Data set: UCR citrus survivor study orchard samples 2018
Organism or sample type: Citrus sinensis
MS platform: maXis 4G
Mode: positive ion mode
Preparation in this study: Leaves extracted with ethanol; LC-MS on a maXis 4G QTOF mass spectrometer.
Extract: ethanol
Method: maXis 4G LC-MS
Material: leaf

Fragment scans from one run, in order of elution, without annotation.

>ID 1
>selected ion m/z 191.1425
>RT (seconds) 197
# Ion m/z,Relative intensity [%]
191.1443,100
175.1102,6
174.1169,6
173.1269,9
165.0851,7
164.0489,4
163.1104,5
155.2037,6
149.0926,5
146.1104,5
142.8687,5
134.0663,7
133.0996,9
132.0939,5
132.0543,7
131.9608,6
121.0754,8
119.9548,5
END

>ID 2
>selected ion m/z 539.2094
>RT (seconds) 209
# Ion m/z,Relative intensity [%]
539.2109,100
537.2586,2
537.2360,2
455.1767,3
454.1744,13
453.1732,50
435.1583,3
394.1552,3
393.1452,4
391.1658,2
349.0933,2
299.0885,5
282.0845,5
281.0793,24
273.0602,2
167.0319,4
143.0697,2
127.0354,2
END

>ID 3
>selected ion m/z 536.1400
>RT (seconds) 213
# Ion m/z,Relative intensity [%]
536.1412,54
492.1501,4
454.1805,5
453.1703,11
289.1391,3
289.0900,18
288.0874,100
281.0784,24
274.0640,12
273.0618,40
271.1325,8
259.0969,21
245.0675,4
167.0347,5
149.0210,6
135.1159,3
END

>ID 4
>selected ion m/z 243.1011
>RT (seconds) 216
# Ion m/z,Relative intensity [%]
243.1027,100
229.0855,5
213.0559,5
211.0735,4
201.0559,18
197.0858,3
190.0554,3
189.0550,70
188.0664,5
188.0414,6
187.0383,10
185.0645,6
184.1090,3
175.0399,13
173.0594,8
159.0402,5
131.0480,37
128.0609,5
END

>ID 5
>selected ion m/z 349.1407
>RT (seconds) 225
# Ion m/z,Relative intensity [%]
349.1432,100
334.0885,3
333.0796,6
318.0607,3
303.0337,3
297.0673,3
271.0898,3
253.1868,3
244.0667,4
190.0630,4
189.1254,6
187.1228,4
181.0995,3
174.0298,4
159.1163,4
109.0597,3
95.0863,5
83.0541,3
END

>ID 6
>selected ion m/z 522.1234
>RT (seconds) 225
# Ion m/z,Relative intensity [%]
522.1231,59
519.2692,3
281.0822,5
275.0745,18
274.0710,100
266.0907,3
265.0835,14
259.0442,3
256.1354,3
232.0574,4
231.0503,9
203.0566,3
END

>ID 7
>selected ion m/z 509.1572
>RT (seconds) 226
# Ion m/z,Relative intensity [%]
507.2573,9
507.2201,15
299.0923,22
289.0509,7
282.0820,14
281.0780,100
278.1477,6
269.0785,12
265.0761,13
260.1307,11
252.0665,9
251.0670,75
229.0837,6
177.0519,7
166.0956,7
165.0904,27
156.0979,6
119.0853,5
END

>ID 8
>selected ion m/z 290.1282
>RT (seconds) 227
# Ion m/z,Relative intensity [%]
290.1309,100
288.0865,25
275.0786,19
274.0691,25
273.0598,24
271.1532,14
271.1305,14
269.0767,20
266.0683,15
258.0375,26
257.0607,15
251.0635,46
233.1079,37
230.0822,23
230.0433,31
229.0833,42
217.0881,14
130.0630,48
END

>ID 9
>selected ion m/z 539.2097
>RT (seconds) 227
# Ion m/z,Relative intensity [%]
539.2112,100
537.2948,3
537.2544,3
477.2827,10
455.1801,6
454.1768,15
453.1749,59
435.1653,5
393.1515,8
391.1734,5
355.2250,4
299.0885,5
293.2110,4
289.0911,3
288.0865,7
282.0828,8
281.0807,22
159.1153,3
END

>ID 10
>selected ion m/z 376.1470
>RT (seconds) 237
# Ion m/z,Relative intensity [%]
376.1470,100
360.0869,3
359.0763,2
345.0576,2
344.0477,2
334.0999,2
330.1028,3
262.1034,2
230.0908,2
216.0870,2
213.0473,2
210.0562,2
187.1415,2
175.0193,2
171.0652,2
170.0604,5
131.0615,3
130.0640,28
END

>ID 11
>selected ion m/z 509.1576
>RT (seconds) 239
# Ion m/z,Relative intensity [%]
507.2231,28
300.0901,4
299.0899,25
283.0941,15
282.0856,19
281.0781,100
271.0565,6
269.0775,4
265.0834,5
262.1476,5
252.0634,7
251.0672,53
244.1329,6
179.1792,5
165.0922,24
159.0309,5
145.0471,7
127.0382,9
END

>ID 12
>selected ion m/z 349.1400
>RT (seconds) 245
# Ion m/z,Relative intensity [%]
349.1393,100
294.0589,4
288.0814,4
287.1138,4
277.1419,4
244.0991,3
236.0306,4
233.1167,4
231.0615,4
207.0902,3
202.0956,4
199.1063,4
192.0925,4
175.0087,4
160.1137,4
122.0373,3
119.0865,4
82.0160,4
END

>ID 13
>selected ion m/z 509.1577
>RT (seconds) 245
# Ion m/z,Relative intensity [%]
507.2206,22
299.0944,12
293.2779,5
291.2680,6
283.0927,7
282.0826,22
281.0790,100
279.1225,5
269.0788,6
252.0725,16
251.0684,42
166.0935,6
165.0895,37
147.1163,6
137.1307,8
133.1000,5
123.1221,5
91.0527,12
END

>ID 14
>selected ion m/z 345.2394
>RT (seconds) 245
# Ion m/z,Relative intensity [%]
345.2421,57
343.1131,32
303.0901,28
294.2192,17
293.2152,25
283.1085,19
275.2012,34
243.1762,92
195.1377,25
192.0639,22
183.0957,20
177.1266,17
136.1249,21
135.1180,23
125.0563,100
119.0840,24
111.0421,17
81.0305,73
END

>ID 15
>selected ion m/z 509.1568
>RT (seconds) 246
# Ion m/z,Relative intensity [%]
507.2172,22
300.0963,5
299.0914,22
292.2722,5
283.0839,4
282.0797,17
281.0779,100
273.2576,4
269.0776,5
265.0851,4
259.0985,4
251.0669,23
241.0847,4
166.0918,5
165.0909,13
151.0382,9
126.0967,4
91.0531,22
END

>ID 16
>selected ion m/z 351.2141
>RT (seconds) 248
# Ion m/z,Relative intensity [%]
351.2137,74
349.1395,100
341.1554,4
333.0661,4
325.2077,4
305.0665,4
299.0710,4
289.1987,4
262.1309,6
248.0994,4
247.0717,5
239.1853,4
189.1345,4
183.1393,4
128.0645,5
124.0839,4
123.1189,4
109.1021,8
END

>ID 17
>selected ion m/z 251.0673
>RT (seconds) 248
# Ion m/z,Relative intensity [%]
251.0670,100
249.2493,10
236.1066,5
233.1505,10
227.1421,8
224.1109,9
224.0741,7
223.0935,6
204.1350,8
195.0588,20
162.1270,5
162.0272,7
151.1106,10
123.0407,12
120.0817,9
119.0724,8
85.0277,9
79.0509,9
END

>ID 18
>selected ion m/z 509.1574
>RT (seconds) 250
# Ion m/z,Relative intensity [%]
507.2263,15
490.2218,5
300.0973,5
299.0895,12
283.0839,5
282.0837,11
282.0252,5
281.0790,100
279.1625,5
269.0825,5
265.0842,6
259.0963,5
252.0695,7
251.0677,51
209.0749,6
189.0546,5
165.0893,4
135.1152,5
END

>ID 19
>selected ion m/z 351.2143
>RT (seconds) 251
# Ion m/z,Relative intensity [%]
351.2143,100
349.1424,38
331.0550,1
325.0186,1
303.1059,1
288.1445,1
283.1096,1
273.0632,1
253.8208,2
253.0740,1
241.1490,2
219.0362,1
201.0624,2
125.0940,1
125.0565,1
104.1231,2
95.0831,2
93.0672,1
END

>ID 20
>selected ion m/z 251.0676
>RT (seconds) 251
# Ion m/z,Relative intensity [%]
251.0676,100
238.1709,11
235.2132,9
195.0677,11
189.1541,15
187.0042,10
177.1286,16
176.1031,6
176.0646,13
175.1462,13
147.1202,8
129.8600,12
128.0381,9
121.1006,12
121.0652,19
85.0307,16
END

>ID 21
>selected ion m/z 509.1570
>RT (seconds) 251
# Ion m/z,Relative intensity [%]
507.2241,19
507.1432,5
494.1648,3
489.2090,4
309.2706,3
307.1614,4
299.0880,14
291.2740,3
282.0826,22
281.0782,100
269.0778,9
265.0862,5
252.1278,11
251.1252,40
251.0667,31
249.1099,5
191.1871,5
149.0925,4
END

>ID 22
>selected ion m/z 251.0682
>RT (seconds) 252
# Ion m/z,Relative intensity [%]
251.0653,100
238.0886,10
235.0994,7
234.0628,9
209.1085,5
205.0755,7
195.1306,6
194.0454,9
187.1744,8
177.8575,6
173.0978,10
173.0625,6
149.0209,8
147.1193,8
137.0603,6
121.0645,7
99.0439,5
97.0008,11
END

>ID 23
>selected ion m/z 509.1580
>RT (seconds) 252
# Ion m/z,Relative intensity [%]
507.2222,62
463.2312,7
421.2166,4
379.2060,4
300.0856,4
299.0919,7
289.0494,4
282.0857,12
281.0790,100
269.0766,4
265.0865,4
259.0924,3
252.1233,4
252.0684,7
251.1262,21
251.0697,28
245.1211,3
109.0981,4
END

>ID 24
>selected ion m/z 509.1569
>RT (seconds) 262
# Ion m/z,Relative intensity [%]
507.2230,16
299.0922,14
289.0526,5
287.0424,4
282.0826,18
281.0789,100
268.0952,3
265.0831,5
252.0687,14
251.0668,51
175.0448,4
133.1016,4
131.0543,5
129.0724,3
END

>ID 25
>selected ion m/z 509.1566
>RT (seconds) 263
# Ion m/z,Relative intensity [%]
507.2487,6
507.2172,6
444.2076,4
327.1878,3
325.1160,3
299.0912,19
283.0849,7
282.0844,17
281.0793,100
269.0753,5
265.0816,7
252.0715,8
251.0675,32
211.1423,4
185.1109,4
174.1230,3
107.0830,4
85.0277,6
END

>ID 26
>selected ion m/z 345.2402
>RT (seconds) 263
# Ion m/z,Relative intensity [%]
345.2430,55
343.1239,30
318.0352,16
275.0436,16
263.1277,20
245.0815,16
244.1020,17
243.1695,100
241.0544,17
210.0629,18
201.0508,16
198.0607,15
163.1105,16
145.0974,16
135.1134,19
125.0537,22
106.0699,18
81.0306,48
END

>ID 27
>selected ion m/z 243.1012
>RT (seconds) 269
# Ion m/z,Relative intensity [%]
243.1041,100
229.0839,7
228.0782,8
215.0723,11
213.0503,6
203.0706,7
201.0568,16
190.0552,14
189.0532,75
188.0421,11
187.0362,17
175.0408,11
173.0580,24
159.0454,11
131.0478,35
128.0621,9
117.0717,6
115.0532,13
END

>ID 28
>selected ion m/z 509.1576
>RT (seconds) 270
# Ion m/z,Relative intensity [%]
507.2267,6
409.1651,5
343.1887,4
299.0880,18
282.0800,17
281.0772,100
274.0715,4
269.0732,14
265.0915,6
259.1117,3
259.0892,4
252.0704,7
251.0669,46
179.1424,4
171.1188,5
165.0910,10
149.1306,4
121.0931,4
END

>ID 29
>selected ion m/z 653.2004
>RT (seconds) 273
# Ion m/z,Relative intensity [%]
413.1236,4
412.1087,19
411.1043,100
397.0872,9
396.1109,17
395.1099,71
381.0583,21
365.0664,6
282.1495,4
273.0615,3
263.1563,4
END

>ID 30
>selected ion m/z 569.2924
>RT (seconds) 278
# Ion m/z,Relative intensity [%]
569.2953,100
567.2835,7
375.1472,5
345.2455,11
343.0434,5
340.1566,7
328.1590,7
327.1537,9
321.1789,5
315.1198,5
312.0588,5
309.1408,5
301.2206,5
252.0938,4
247.2342,5
149.0589,5
145.0507,5
123.1170,6
END
